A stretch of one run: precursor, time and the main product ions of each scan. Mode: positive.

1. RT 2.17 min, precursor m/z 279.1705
M/Z | relative abundance
:-: | :-:
86.0970 | 999
120.0809 | 629
149.0233 | 308
94.0656 | 184
164.0704 | 164
136.0757 | 163
237.1232 | 150
279.1704 | 133
166.0862 | 99
70.0658 | 32

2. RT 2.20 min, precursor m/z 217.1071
M/Z | relative abundance
:-: | :-:
217.1069 | 999
173.0808 | 989
155.0702 | 968
111.0443 | 668
83.0498 | 372
129.0547 | 202
101.0602 | 192
55.0551 | 191
89.0603 | 166
199.0958 | 114

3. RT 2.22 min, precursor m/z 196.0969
M/Z | relative abundance
:-: | :-:
154.0862 | 999
108.0811 | 499
196.0968 | 444
150.0913 | 80
122.0967 | 59
168.1019 | 32

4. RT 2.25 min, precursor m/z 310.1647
M/Z | relative abundance
:-: | :-:
310.1647 | 999
264.1594 | 549
130.0652 | 548
250.1437 | 352
236.0916 | 337
190.0862 | 331
137.0598 | 315
120.0810 | 267
180.1017 | 214
176.0705 | 186

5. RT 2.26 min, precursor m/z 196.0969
M/Z | relative abundance
:-: | :-:
154.0862 | 999
108.0811 | 501
196.0968 | 468
122.0966 | 123
150.0914 | 75
168.1019 | 55
94.0657 | 48
178.0858 | 25
136.0758 | 22
82.0657 | 22

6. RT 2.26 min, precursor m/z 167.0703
M/Z | relative abundance
:-: | :-:
139.0753 | 999
167.0702 | 721
124.0520 | 117
84.9603 | 84
107.0494 | 54
79.0549 | 50
149.0234 | 31
137.0596 | 30
109.0650 | 23
93.0703 | 23

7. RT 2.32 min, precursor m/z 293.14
M/Z | relative abundance
:-: | :-:
233.0806 | 999
215.0701 | 407
173.0595 | 237
172.0517 | 159
150.0912 | 129
178.0863 | 97
108.0810 | 89
187.0751 | 88
159.0803 | 85
231.1021 | 55

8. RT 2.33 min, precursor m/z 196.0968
M/Z | relative abundance
:-: | :-:
154.0862 | 999
108.0811 | 574
196.0967 | 458
150.0912 | 87
106.0291 | 78
122.0966 | 69
136.1120 | 59
154.1214 | 44
130.9819 | 42
94.0657 | 40

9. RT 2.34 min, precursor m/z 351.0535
M/Z | relative abundance
:-: | :-:
230.0572 | 999
351.0531 | 621
174.0674 | 180
201.0545 | 173
229.0495 | 145
187.0389 | 115
191.0159 | 108
159.0438 | 105
219.0106 | 99
281.0475 | 98

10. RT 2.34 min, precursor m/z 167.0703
M/Z | relative abundance
:-: | :-:
167.0702 | 999
137.0597 | 497
139.0753 | 139
109.0651 | 72
84.9603 | 63
165.0545 | 49
81.0705 | 43
124.0520 | 42
107.0495 | 39
79.0549 | 37

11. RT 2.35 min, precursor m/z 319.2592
M/Z | relative abundance
:-: | :-:
111.0807 | 999
221.0805 | 508
146.1174 | 404
151.0752 | 77
70.0659 | 56
193.0864 | 45
86.0969 | 39
84.0812 | 29
175.0752 | 26
93.0702 | 25

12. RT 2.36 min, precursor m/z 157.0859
M/Z | relative abundance
:-: | :-:
157.0858 | 999
83.0497 | 820
125.0598 | 798
139.0752 | 377
107.0494 | 183
79.0548 | 178
81.0704 | 104
97.0652 | 103
111.0807 | 98
143.0701 | 71

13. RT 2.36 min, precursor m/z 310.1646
M/Z | relative abundance
:-: | :-:
310.1651 | 999
264.1593 | 709
194.0811 | 480
130.0652 | 374
250.1440 | 357
137.0597 | 226
120.0810 | 199
121.0648 | 189
236.0918 | 182
190.0865 | 175

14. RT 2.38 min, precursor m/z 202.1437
M/Z | relative abundance
:-: | :-:
157.0859 | 999
86.0971 | 184
125.0599 | 136
83.0498 | 118
156.1020 | 92
139.0755 | 55
113.9639 | 47
159.9695 | 32
72.0815 | 28
111.0806 | 28

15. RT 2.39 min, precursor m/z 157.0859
M/Z | relative abundance
:-: | :-:
157.0860 | 999
125.0599 | 779
83.0498 | 770
139.0754 | 373
79.0549 | 187
107.0496 | 169
81.0705 | 107
97.0653 | 101
111.0809 | 94
75.0448 | 53

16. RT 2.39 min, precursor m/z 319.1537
M/Z | relative abundance
:-: | :-:
221.0808 | 999
319.1537 | 283
151.0754 | 157
193.0859 | 87
161.0596 | 59
160.0519 | 46
111.0808 | 41
175.0752 | 35

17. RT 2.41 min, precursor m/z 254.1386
M/Z | relative abundance
:-: | :-:
212.1281 | 999
254.1385 | 803
166.1226 | 645
148.1120 | 360
82.0657 | 170
226.1436 | 105
85.0654 | 98
208.1327 | 66
67.0550 | 48
94.0656 | 46

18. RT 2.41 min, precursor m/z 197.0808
M/Z | relative abundance
:-: | :-:
197.0808 | 999
85.0290 | 386
121.0286 | 326
137.0598 | 281
65.0394 | 211
153.0547 | 148
93.0340 | 141
97.0653 | 133
165.0546 | 129
155.0702 | 117

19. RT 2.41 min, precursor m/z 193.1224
M/Z | relative abundance
:-: | :-:
147.1168 | 999
105.0703 | 300
193.1220 | 289
119.0858 | 142
175.1117 | 108
91.0548 | 98
133.1013 | 93
165.1274 | 59
81.0705 | 55
93.0704 | 51

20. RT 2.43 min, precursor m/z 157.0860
M/Z | relative abundance
:-: | :-:
157.0859 | 999
83.0497 | 841
125.0598 | 799
139.0753 | 388
107.0495 | 172
79.0548 | 169
97.0652 | 112
111.0808 | 106
81.0705 | 101
143.0702 | 70

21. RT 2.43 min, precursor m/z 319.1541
M/Z | relative abundance
:-: | :-:
221.0807 | 999
319.1537 | 279
151.0753 | 149
193.0858 | 70
161.0597 | 54
160.0519 | 41
175.0753 | 33
111.0808 | 26

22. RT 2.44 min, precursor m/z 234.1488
M/Z | relative abundance
:-: | :-:
234.1487 | 999
111.0808 | 594
136.0757 | 498
174.1277 | 279
94.0656 | 124
188.1431 | 109
192.1383 | 103
105.0703 | 70
108.0811 | 35
132.0809 | 34

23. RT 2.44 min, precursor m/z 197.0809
M/Z | relative abundance
:-: | :-:
197.0808 | 999
85.0290 | 380
121.0286 | 308
137.0597 | 272
65.0393 | 185
153.0546 | 146
165.0546 | 131
93.0340 | 130
97.0653 | 127
155.0702 | 124

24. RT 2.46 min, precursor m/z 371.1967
M/Z | relative abundance
:-: | :-:
86.0607 | 999
371.1973 | 805
286.1438 | 206
147.0652 | 141
129.0549 | 124
101.0601 | 77
111.0444 | 67
70.0659 | 45
86.0970 | 29
71.0863 | 29

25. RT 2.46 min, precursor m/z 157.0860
M/Z | relative abundance
:-: | :-:
157.0858 | 999
83.0497 | 759
125.0598 | 731
139.0753 | 365
79.0548 | 164
107.0494 | 163
97.0652 | 117
81.0705 | 109
115.9642 | 109
111.0808 | 99

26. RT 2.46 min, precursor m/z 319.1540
M/Z | relative abundance
:-: | :-:
221.0807 | 999
319.1532 | 345
151.0752 | 126
111.0807 | 110
193.0860 | 69
161.0596 | 56
175.0752 | 44
160.0513 | 41
84.0811 | 41
146.1172 | 40

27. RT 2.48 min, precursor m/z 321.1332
M/Z | relative abundance
:-: | :-:
139.0390 | 999
139.0753 | 794
183.0651 | 478
95.0496 | 345
67.0550 | 225
321.1326 | 137
151.0754 | 75
111.0444 | 62
65.0393 | 41
107.0495 | 37

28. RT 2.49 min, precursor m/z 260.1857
M/Z | relative abundance
:-: | :-:
214.1801 | 999
200.1644 | 641
154.1590 | 365
260.1856 | 334
71.0862 | 134
86.0970 | 131
98.0969 | 93
69.0706 | 91
102.0553 | 64
88.0397 | 29

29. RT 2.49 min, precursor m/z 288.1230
M/Z | relative abundance
:-: | :-:
246.1124 | 999
288.1229 | 908
200.1069 | 317
82.0658 | 257
123.0442 | 226
242.1175 | 167
119.0494 | 130
107.0495 | 124
165.0547 | 106
147.0441 | 86

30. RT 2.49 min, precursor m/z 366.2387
M/Z | relative abundance
:-: | :-:
366.2387 | 999
193.1335 | 785
84.0814 | 450
148.1120 | 287
192.1382 | 242
82.0658 | 188
150.1277 | 143
220.1331 | 103
324.2284 | 89
235.1439 | 88

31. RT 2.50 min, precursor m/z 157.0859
M/Z | relative abundance
:-: | :-:
157.0859 | 999
83.0498 | 781
125.0599 | 757
139.0754 | 375
115.9644 | 172
79.0549 | 161
107.0495 | 160
97.0653 | 128
111.0808 | 109
81.0706 | 106

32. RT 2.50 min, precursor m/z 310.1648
M/Z | relative abundance
:-: | :-:
264.1594 | 999
310.1649 | 900
86.0971 | 472
119.0494 | 390
132.1021 | 320
91.0548 | 246
250.1435 | 189
137.0598 | 108
204.1383 | 88
121.0649 | 58

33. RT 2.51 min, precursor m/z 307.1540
M/Z | relative abundance
:-: | :-:
307.1539 | 999
189.0910 | 395
245.1172 | 308
217.1224 | 199
159.0803 | 138
289.1436 | 138
263.1277 | 130
261.1483 | 129
146.0725 | 118
174.0673 | 108

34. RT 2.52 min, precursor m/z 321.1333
M/Z | relative abundance
:-: | :-:
139.0391 | 999
139.0754 | 827
183.0652 | 486
95.0497 | 343
67.0550 | 203
321.1332 | 158
151.0754 | 81
111.0443 | 47
107.0496 | 44
65.0393 | 36

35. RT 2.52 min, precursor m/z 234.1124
M/Z | relative abundance
:-: | :-:
95.0497 | 999
216.1019 | 957
111.0444 | 798
83.0498 | 353
94.0418 | 325
146.0964 | 220
124.0759 | 167
174.0912 | 122
234.1124 | 117
82.0658 | 102

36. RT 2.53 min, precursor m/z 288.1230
M/Z | relative abundance
:-: | :-:
246.1124 | 999
288.1228 | 873
200.1069 | 299
82.0658 | 260
123.0442 | 220
242.1172 | 164
107.0495 | 142
119.0494 | 134
165.0545 | 87
147.0440 | 76

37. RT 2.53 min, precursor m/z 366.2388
M/Z | relative abundance
:-: | :-:
366.2389 | 999
192.1383 | 484
150.1277 | 301
84.0814 | 235
220.1331 | 230
193.1335 | 216
82.0658 | 192
94.0656 | 178
136.0757 | 131
124.0758 | 128

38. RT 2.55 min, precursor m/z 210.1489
M/Z | relative abundance
:-: | :-:
168.1383 | 999
150.1277 | 814
94.0656 | 425
210.1487 | 420
82.0657 | 136
168.1019 | 117
122.0966 | 91
69.0706 | 81
182.0892 | 36
136.0754 | 30

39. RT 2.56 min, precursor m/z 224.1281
M/Z | relative abundance
:-: | :-:
164.1071 | 999
182.1176 | 370
224.1280 | 169
120.0810 | 75
82.0658 | 58
196.1333 | 41
136.1122 | 41
200.9725 | 31
206.1176 | 26
155.9744 | 24

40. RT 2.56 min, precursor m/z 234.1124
M/Z | relative abundance
:-: | :-:
111.0444 | 999
216.1020 | 976
95.0497 | 888
83.0498 | 421
234.1125 | 350
124.0759 | 312
94.0419 | 296
136.0758 | 171
160.1122 | 157
146.0965 | 131

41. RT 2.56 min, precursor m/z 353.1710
M/Z | relative abundance
:-: | :-:
178.1227 | 999
206.1176 | 884
136.1122 | 740
353.1699 | 295
148.0757 | 191
120.0810 | 184
236.0919 | 178
208.0967 | 165
311.1602 | 163
293.1498 | 106

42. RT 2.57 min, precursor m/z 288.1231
M/Z | relative abundance
:-: | :-:
246.1124 | 999
288.1230 | 918
200.1069 | 299
82.0658 | 273
123.0442 | 209
242.1178 | 172
119.0494 | 134
107.0494 | 127
165.0547 | 98
147.0440 | 84

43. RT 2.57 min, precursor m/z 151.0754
M/Z | relative abundance
:-: | :-:
151.0754 | 999
121.0650 | 674
91.0548 | 122
139.0754 | 97
95.0497 | 86
103.0546 | 55
93.0704 | 41
149.0712 | 34
128.0194 | 24
105.0452 | 16

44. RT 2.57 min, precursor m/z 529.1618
M/Z | relative abundance
:-: | :-:
529.1615 | 999
252.0392 | 356
251.0314 | 117
399.0988 | 27
70.0658 | 23
171.0565 | 21
84.0815 | 18
86.0972 | 8
120.0817 | 7

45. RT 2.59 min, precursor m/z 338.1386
M/Z | relative abundance
:-: | :-:
338.1384 | 999
190.0862 | 247
103.0546 | 185
222.1124 | 106
79.0549 | 96
107.0495 | 83
131.0494 | 43
203.0935 | 27
84.0813 | 24
70.0658 | 20

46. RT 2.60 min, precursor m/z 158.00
M/Z | relative abundance
:-: | :-:
125.0027 | 999
97.0081 | 520
106.9923 | 282
78.9976 | 154
139.0181 | 48
158.0027 | 29
148.0184 | 27

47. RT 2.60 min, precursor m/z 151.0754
M/Z | relative abundance
:-: | :-:
151.0753 | 999
121.0650 | 654
91.0547 | 113
95.0497 | 89
139.0753 | 85
93.0703 | 59
128.0194 | 57
103.0546 | 50
149.0710 | 36
100.0247 | 35

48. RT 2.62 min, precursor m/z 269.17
M/Z | relative abundance
:-: | :-:
269.1721 | 999
111.0808 | 562
251.1638 | 216
153.0909 | 100
69.0342 | 93
233.1536 | 46
260.1331 | 36
185.1172 | 28
110.0712 | 25
165.1273 | 17

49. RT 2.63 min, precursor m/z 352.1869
M/Z | relative abundance
:-: | :-:
352.1853 | 999
335.1601 | 739
176.0707 | 559
134.0601 | 488
221.0913 | 434
289.1542 | 422
247.1447 | 408
293.1499 | 393
136.0760 | 378
86.0971 | 322

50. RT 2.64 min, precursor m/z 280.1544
M/Z | relative abundance
:-: | :-:
234.1488 | 999
174.1277 | 470
280.1543 | 365
220.1331 | 354
117.0701 | 137
121.0650 | 105
105.0702 | 67
72.0814 | 63
119.0733 | 48
55.0551 | 37

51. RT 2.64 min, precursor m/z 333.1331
M/Z | relative abundance
:-: | :-:
333.1331 | 999
187.0754 | 193
159.0804 | 178
243.1381 | 124
55.0551 | 112
233.0810 | 92
271.1327 | 80
315.1219 | 69
215.0702 | 66
287.1281 | 45

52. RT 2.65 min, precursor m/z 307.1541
M/Z | relative abundance
:-: | :-:
307.1536 | 999
261.1486 | 180
189.0910 | 179
205.0859 | 168
245.1174 | 159
289.1436 | 148
159.0805 | 146
271.1330 | 102
217.1225 | 94
57.0708 | 81

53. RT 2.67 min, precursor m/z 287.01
M/Z | relative abundance
:-: | :-:
287.0083 | 999
251.0316 | 470
201.0547 | 436
229.0499 | 213
173.0592 | 21

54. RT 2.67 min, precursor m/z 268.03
M/Z | relative abundance
:-: | :-:
268.0269 | 999
188.0425 | 367
160.0475 | 147
202.0582 | 125
253.0031 | 106
187.0394 | 67
240.0316 | 62
197.0143 | 44
136.0619 | 44
159.0439 | 43

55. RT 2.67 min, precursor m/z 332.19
M/Z | relative abundance
:-: | :-:
332.1857 | 999
300.1597 | 283
216.1021 | 108
198.0914 | 102
171.1043 | 69
256.1697 | 50
57.0708 | 48
201.0789 | 33
200.0711 | 31
160.0762 | 17

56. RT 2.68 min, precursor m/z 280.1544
M/Z | relative abundance
:-: | :-:
234.1490 | 999
174.1279 | 451
280.1546 | 367
220.1334 | 349
117.0703 | 106
121.0650 | 100
105.0703 | 65
72.0815 | 61
119.0733 | 42
87.0811 | 38

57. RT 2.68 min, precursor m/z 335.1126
M/Z | relative abundance
:-: | :-:
191.0703 | 999
317.1022 | 978
149.0599 | 265
175.0391 | 156
71.0499 | 71
190.0627 | 71
173.0595 | 66
161.0600 | 65
335.1089 | 64
159.0440 | 60

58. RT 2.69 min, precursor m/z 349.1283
M/Z | relative abundance
:-: | :-:
349.1282 | 999
191.0703 | 400
207.0653 | 358
189.0546 | 303
161.0598 | 170
162.0675 | 128
190.0626 | 66
57.0708 | 60
247.0605 | 40
203.0704 | 34

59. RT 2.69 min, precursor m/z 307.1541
M/Z | relative abundance
:-: | :-:
307.1539 | 999
205.0862 | 235
189.0911 | 218
261.1484 | 201
289.1439 | 162
245.1175 | 158
217.1221 | 113
57.0708 | 88
159.0804 | 80
271.1321 | 58

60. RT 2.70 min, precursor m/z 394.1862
M/Z | relative abundance
:-: | :-:
349.1281 | 999
191.0701 | 216
207.0653 | 186
189.0546 | 161
161.0595 | 99
162.0671 | 79
70.0659 | 55
192.1382 | 34
265.0704 | 30
84.0812 | 29

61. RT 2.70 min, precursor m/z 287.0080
M/Z | relative abundance
:-: | :-:
287.0081 | 999
251.0313 | 422
201.0546 | 384
229.0496 | 194
70.0660 | 15
159.0444 | 13
145.0641 | 12
98.9846 | 11
173.0599 | 10
164.8920 | 10

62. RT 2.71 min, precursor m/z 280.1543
M/Z | relative abundance
:-: | :-:
234.1488 | 999
174.1277 | 406
280.1547 | 327
220.1331 | 325
117.0702 | 101
121.0650 | 90
105.0703 | 75
72.0815 | 51
120.0810 | 37
119.0732 | 35

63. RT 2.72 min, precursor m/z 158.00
M/Z | relative abundance
:-: | :-:
125.0027 | 999
97.0081 | 481
106.9923 | 301
78.9977 | 137
139.0182 | 47
148.0181 | 30
158.0030 | 28

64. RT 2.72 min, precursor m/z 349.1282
M/Z | relative abundance
:-: | :-:
349.1281 | 999
191.0702 | 374
207.0652 | 304
189.0546 | 285
161.0597 | 163
162.0675 | 121
190.0627 | 50
57.0708 | 46
203.0703 | 39
247.0602 | 35

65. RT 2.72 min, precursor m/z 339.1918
M/Z | relative abundance
:-: | :-:
339.1915 | 999
208.0968 | 732
138.0913 | 581
164.0706 | 456
321.1805 | 444
297.1809 | 394
190.0862 | 353
120.0809 | 346
122.0966 | 326
180.1017 | 263

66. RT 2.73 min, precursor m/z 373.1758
M/Z | relative abundance
:-: | :-:
373.1757 | 999
208.0968 | 818
138.0914 | 705
164.0706 | 512
120.0810 | 434
190.0863 | 341
355.1649 | 337
122.0967 | 325
180.1019 | 297
331.1650 | 293

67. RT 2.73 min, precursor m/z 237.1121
M/Z | relative abundance
:-: | :-:
139.0390 | 999
237.1120 | 354
99.0809 | 351
213.9228 | 96
85.0290 | 69
195.1019 | 44
219.1016 | 39
55.9353 | 31
111.0445 | 27
135.0808 | 27

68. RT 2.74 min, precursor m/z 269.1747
M/Z | relative abundance
:-: | :-:
111.0808 | 999
251.1641 | 321
269.1725 | 223
153.0909 | 211
69.0343 | 136
233.1532 | 73
185.1170 | 54
93.0703 | 43
165.1273 | 37
191.1067 | 34

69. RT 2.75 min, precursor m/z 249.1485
M/Z | relative abundance
:-: | :-:
121.0650 | 999
151.0753 | 180
99.0809 | 105
111.0808 | 105
93.0704 | 73
249.1481 | 62
69.0706 | 60
103.0547 | 45
91.0548 | 42
95.0861 | 34

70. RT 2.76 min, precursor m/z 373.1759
M/Z | relative abundance
:-: | :-:
373.1759 | 999
208.0968 | 741
138.0914 | 623
164.0705 | 463
120.0810 | 404
355.1654 | 317
190.0864 | 316
122.0966 | 268
180.1017 | 231
331.1655 | 215

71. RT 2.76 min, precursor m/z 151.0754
M/Z | relative abundance
:-: | :-:
151.0753 | 999
121.0650 | 689
91.0547 | 120
139.0753 | 99
95.0496 | 85
93.0704 | 50
103.0546 | 49
149.0710 | 36
128.0192 | 26
105.0452 | 18

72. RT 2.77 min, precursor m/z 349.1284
M/Z | relative abundance
:-: | :-:
349.1280 | 999
207.0652 | 597
190.0624 | 518
189.0546 | 462
191.0702 | 408
161.0596 | 272
162.0673 | 116
331.1171 | 67
57.0707 | 49
147.0445 | 38

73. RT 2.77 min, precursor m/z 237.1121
M/Z | relative abundance
:-: | :-:
139.0390 | 999
237.1120 | 945
99.0809 | 350
125.0235 | 195
193.0860 | 135
219.1013 | 79
213.9225 | 76
85.0290 | 64
195.1017 | 42
79.0550 | 33

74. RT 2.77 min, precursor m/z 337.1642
M/Z | relative abundance
:-: | :-:
337.1642 | 999
153.0546 | 966
135.0441 | 461
99.0809 | 230
293.1383 | 211
109.0652 | 125
107.0496 | 120
239.0912 | 109
79.0548 | 90
247.1324 | 62

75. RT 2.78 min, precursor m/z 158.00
M/Z | relative abundance
:-: | :-:
125.0027 | 999
97.0081 | 500
106.9923 | 255
78.9977 | 146
139.0181 | 38
148.0183 | 25
158.0029 | 24

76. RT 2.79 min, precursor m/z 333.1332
M/Z | relative abundance
:-: | :-:
333.1331 | 999
187.0753 | 183
159.0804 | 156
233.0809 | 104
243.1380 | 99
271.1328 | 88
55.0551 | 76
101.0602 | 72
215.0704 | 51
145.0647 | 47

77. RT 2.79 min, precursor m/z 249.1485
M/Z | relative abundance
:-: | :-:
121.0650 | 999
151.0754 | 265
99.0809 | 107
111.0808 | 96
249.1484 | 77
93.0705 | 71
69.0707 | 51
91.0547 | 46
103.0546 | 44
95.0860 | 36

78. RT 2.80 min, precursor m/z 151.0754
M/Z | relative abundance
:-: | :-:
151.0753 | 999
121.0650 | 601
91.0547 | 115
139.0754 | 87
95.0496 | 80
128.0193 | 68
103.0546 | 53
93.0704 | 44
149.0709 | 33
100.0248 | 30

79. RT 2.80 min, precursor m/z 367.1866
M/Z | relative abundance
:-: | :-:
192.1382 | 999
220.1331 | 864
208.0968 | 525
120.0810 | 519
148.0756 | 514
236.0917 | 479
150.1277 | 427
82.0658 | 403
124.0759 | 342
69.0706 | 258

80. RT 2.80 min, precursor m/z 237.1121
M/Z | relative abundance
:-: | :-:
139.0390 | 999
99.0809 | 373
237.1121 | 373
85.0290 | 54
125.0236 | 52
195.1015 | 51
97.0290 | 28
111.0444 | 25
135.0806 | 21

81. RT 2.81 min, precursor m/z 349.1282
M/Z | relative abundance
:-: | :-:
349.1280 | 999
207.0652 | 601
190.0624 | 533
189.0546 | 493
191.0703 | 429
161.0598 | 311
162.0674 | 99
147.0443 | 51
66.0280 | 36
119.0496 | 31

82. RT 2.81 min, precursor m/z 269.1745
M/Z | relative abundance
:-: | :-:
111.0808 | 999
153.0911 | 183
251.1643 | 172
269.1730 | 110
69.0342 | 94
185.1171 | 84
233.1539 | 48
93.0705 | 35
167.1064 | 34
107.0858 | 30

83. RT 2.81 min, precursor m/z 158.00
M/Z | relative abundance
:-: | :-:
125.0027 | 999
97.0081 | 510
106.9923 | 270
78.9977 | 141
139.0181 | 40
158.0030 | 27
148.0184 | 26

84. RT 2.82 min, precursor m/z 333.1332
M/Z | relative abundance
:-: | :-:
333.1333 | 999
187.0755 | 157
159.0805 | 154
233.0811 | 108
243.1382 | 78
101.0602 | 76
55.0552 | 75
271.1329 | 59
215.0704 | 46
145.0647 | 37

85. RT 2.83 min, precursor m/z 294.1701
M/Z | relative abundance
:-: | :-:
248.1646 | 999
234.1490 | 452
294.1701 | 426
105.0704 | 361
188.1435 | 238
132.0809 | 150
121.0650 | 126
119.0733 | 74
120.0811 | 72
86.0970 | 53

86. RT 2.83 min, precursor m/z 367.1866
M/Z | relative abundance
:-: | :-:
220.1333 | 999
192.1384 | 958
367.1842 | 605
150.1280 | 409
148.0758 | 392
236.0918 | 377
82.0658 | 330
120.0810 | 321
208.0968 | 317
124.0759 | 279

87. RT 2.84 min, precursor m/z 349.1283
M/Z | relative abundance
:-: | :-:
331.1176 | 999
191.0703 | 989
149.0598 | 244
57.0707 | 176
175.0391 | 126
349.1283 | 96
174.0676 | 70
190.0625 | 60
161.0597 | 59
163.0391 | 52

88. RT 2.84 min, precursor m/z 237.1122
M/Z | relative abundance
:-: | :-:
139.0391 | 999
237.1122 | 384
99.0810 | 364
85.0291 | 57
213.9229 | 46
195.1017 | 42
125.0237 | 37
97.0289 | 27
135.0805 | 21

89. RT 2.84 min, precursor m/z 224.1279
M/Z | relative abundance
:-: | :-:
182.1177 | 999
136.1122 | 674
224.1282 | 624
178.1227 | 157
94.0657 | 62
82.0658 | 62
121.0888 | 37
55.0550 | 21

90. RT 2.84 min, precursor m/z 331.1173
M/Z | relative abundance
:-: | :-:
331.1176 | 999
191.0703 | 596
57.0708 | 212
149.0598 | 113
175.0390 | 100
163.0390 | 64
161.0598 | 63
173.0598 | 29
289.1073 | 26
190.0626 | 26

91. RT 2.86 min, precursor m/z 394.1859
M/Z | relative abundance
:-: | :-:
331.1177 | 999
191.0703 | 672
349.1279 | 402
149.0597 | 186
57.0708 | 122
65.8981 | 97
175.0394 | 83
163.0392 | 45
173.0600 | 24

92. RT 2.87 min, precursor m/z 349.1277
M/Z | relative abundance
:-: | :-:
191.0705 | 999
331.1179 | 911
149.0600 | 249
57.0708 | 221
175.0391 | 130
174.0677 | 70
161.0603 | 57
349.1279 | 55
190.0623 | 54
173.0598 | 51

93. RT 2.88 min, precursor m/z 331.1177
M/Z | relative abundance
:-: | :-:
331.1180 | 999
191.0705 | 516
57.0708 | 188
149.0599 | 110
175.0392 | 84
163.0391 | 56
161.0600 | 51
173.0601 | 27
190.0625 | 27
289.1072 | 24

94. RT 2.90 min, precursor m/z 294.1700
M/Z | relative abundance
:-: | :-:
248.1649 | 999
234.1493 | 454
294.1706 | 437
105.0705 | 408
188.1437 | 260
132.0811 | 169
121.0653 | 125
119.0735 | 65
120.0813 | 64
86.0970 | 51

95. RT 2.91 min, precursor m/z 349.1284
M/Z | relative abundance
:-: | :-:
331.1180 | 999
191.0705 | 913
149.0600 | 299
175.0393 | 191
57.0708 | 189
161.0602 | 75
349.1284 | 72
163.0390 | 67
174.0684 | 65
190.0624 | 62

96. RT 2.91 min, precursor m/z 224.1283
M/Z | relative abundance
:-: | :-:
224.1284 | 999
182.1179 | 829
136.1124 | 560
178.1229 | 149
150.1280 | 124
196.1334 | 99
96.0815 | 82
94.0657 | 76
95.0738 | 53
82.0659 | 48

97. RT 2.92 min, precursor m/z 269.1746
M/Z | relative abundance
:-: | :-:
111.0809 | 999
153.0912 | 326
251.1645 | 199
185.1175 | 120
221.1541 | 101
269.1738 | 92
69.0343 | 88
165.1272 | 69
233.1539 | 61
107.0862 | 56

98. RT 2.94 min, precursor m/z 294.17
M/Z | relative abundance
:-: | :-:
248.1647 | 999
234.1489 | 330
188.1435 | 324
294.1704 | 277
120.0812 | 228
105.0704 | 195
121.0651 | 130
69.0707 | 117
132.0809 | 83
86.0972 | 59

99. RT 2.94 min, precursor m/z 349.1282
M/Z | relative abundance
:-: | :-:
331.1178 | 999
191.0704 | 897
149.0599 | 236
57.0708 | 205
175.0392 | 169
349.1282 | 78
174.0675 | 76
161.0592 | 69
173.0602 | 63
190.0627 | 56

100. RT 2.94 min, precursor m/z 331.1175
M/Z | relative abundance
:-: | :-:
331.1178 | 999
191.0704 | 521
57.0708 | 207
149.0599 | 114
175.0391 | 97
163.0391 | 62
161.0598 | 57
289.1070 | 29
190.0627 | 28
173.0601 | 27

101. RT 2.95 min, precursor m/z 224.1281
M/Z | relative abundance
:-: | :-:
182.1178 | 999
224.1284 | 947
136.1123 | 676
178.1228 | 164
82.0659 | 66
94.0658 | 65
150.1279 | 59
200.9727 | 51
96.0813 | 40
121.0890 | 36

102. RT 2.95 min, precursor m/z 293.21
M/Z | relative abundance
:-: | :-:
275.2010 | 999
135.1171 | 897
293.2106 | 734
93.0705 | 646
69.0708 | 621
81.0707 | 619
79.0550 | 552
67.0551 | 491
95.0862 | 387
143.0705 | 352

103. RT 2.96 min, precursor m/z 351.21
M/Z | relative abundance
:-: | :-:
351.2149 | 999
333.1240 | 395
191.0706 | 159
192.0740 | 140
193.0761 | 138
57.0708 | 102
149.0600 | 65
203.0714 | 24
331.1192 | 23
150.0633 | 23

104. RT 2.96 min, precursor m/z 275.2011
M/Z | relative abundance
:-: | :-:
275.2006 | 999
105.0704 | 226
91.0548 | 182
133.1015 | 166
95.0862 | 153
119.0857 | 152
81.0706 | 151
147.1169 | 127
93.0705 | 127
145.1014 | 120

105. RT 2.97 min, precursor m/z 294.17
M/Z | relative abundance
:-: | :-:
248.1647 | 999
294.1704 | 375
234.1489 | 350
188.1435 | 286
120.0811 | 218
105.0704 | 151
121.0651 | 115
69.0707 | 111
132.0812 | 64
86.0972 | 60

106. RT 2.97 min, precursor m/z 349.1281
M/Z | relative abundance
:-: | :-:
331.1178 | 999
191.0704 | 923
149.0599 | 275
57.0708 | 237
175.0391 | 152
349.1289 | 151
173.0598 | 63
163.0388 | 62
190.0625 | 59
174.0672 | 57

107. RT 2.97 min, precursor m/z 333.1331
M/Z | relative abundance
:-: | :-:
333.1334 | 999
233.0810 | 148
187.0755 | 146
159.0805 | 137
101.0603 | 78
271.1335 | 42
145.0651 | 36
189.0915 | 36
55.0551 | 36
228.1144 | 34

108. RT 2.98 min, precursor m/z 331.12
M/Z | relative abundance
:-: | :-:
331.1180 | 999
191.0705 | 523
57.0708 | 180
175.0392 | 93
149.0599 | 86
161.0598 | 54
163.0394 | 48
190.0627 | 29
289.1074 | 26
173.0599 | 25

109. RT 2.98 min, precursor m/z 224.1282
M/Z | relative abundance
:-: | :-:
182.1178 | 999
224.1283 | 791
136.1123 | 629
178.1228 | 162
200.9724 | 73
82.0659 | 62
94.0658 | 57
155.9750 | 54
210.0122 | 36
177.9565 | 28

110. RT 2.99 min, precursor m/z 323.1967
M/Z | relative abundance
:-: | :-:
178.1227 | 999
136.1122 | 819
206.1177 | 584
323.1966 | 424
281.1859 | 184
235.1805 | 149
94.0657 | 91
121.0889 | 51
160.1122 | 50
82.0659 | 48

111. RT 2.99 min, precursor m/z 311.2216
M/Z | relative abundance
:-: | :-:
135.1170 | 999
275.2008 | 892
93.0705 | 877
95.0862 | 871
81.0707 | 851
67.0551 | 846
143.0705 | 789
69.0706 | 766
79.0550 | 737
293.2109 | 602

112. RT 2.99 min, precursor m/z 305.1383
M/Z | relative abundance
:-: | :-:
305.1386 | 999
175.0755 | 615
189.0547 | 234
207.0654 | 201
57.0708 | 114
161.0598 | 102
287.1288 | 52
133.0653 | 36
191.0704 | 32
105.0702 | 26

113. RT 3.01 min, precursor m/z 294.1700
M/Z | relative abundance
:-: | :-:
248.1648 | 999
234.1491 | 385
294.1705 | 350
188.1435 | 312
105.0704 | 253
120.0812 | 196
121.0652 | 116
132.0810 | 111
69.0707 | 105
86.0972 | 63

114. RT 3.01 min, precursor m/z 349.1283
M/Z | relative abundance
:-: | :-:
331.1179 | 999
191.0704 | 899
349.1287 | 598
57.0708 | 278
149.0600 | 244
175.0392 | 147
161.0598 | 69
163.0385 | 69
174.0671 | 67
173.0599 | 57

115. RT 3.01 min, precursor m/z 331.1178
M/Z | relative abundance
:-: | :-:
331.1179 | 999
191.0704 | 469
57.0708 | 190
175.0392 | 101
149.0599 | 101
163.0391 | 57
161.0599 | 54
190.0620 | 26
289.1073 | 26
173.0600 | 23

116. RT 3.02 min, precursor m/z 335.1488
M/Z | relative abundance
:-: | :-:
191.0704 | 999
335.1487 | 991
317.1386 | 540
163.0755 | 243
57.0708 | 233
299.1281 | 194
233.0811 | 125
135.0805 | 124
215.0704 | 121
147.0806 | 119

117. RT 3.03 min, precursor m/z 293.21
M/Z | relative abundance
:-: | :-:
275.2008 | 999
135.1171 | 879
93.0704 | 785
81.0706 | 755
79.0550 | 711
67.0551 | 670
69.0707 | 639
293.2105 | 628
121.1015 | 590
111.0809 | 588

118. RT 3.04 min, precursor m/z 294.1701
M/Z | relative abundance
:-: | :-:
248.1647 | 999
294.1703 | 435
234.1490 | 328
188.1435 | 246
105.0704 | 186
120.0811 | 167
121.0651 | 101
69.0707 | 86
132.0809 | 79
119.0733 | 45

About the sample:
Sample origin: Nigrospora oryzae
MS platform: Q Exactive Plus
Preparation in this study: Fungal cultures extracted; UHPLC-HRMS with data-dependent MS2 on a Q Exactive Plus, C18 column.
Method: UHPLC-HRMS ddMS2 C18 Q Exactive Plus
Project: environmental fungi dataset 01
Repository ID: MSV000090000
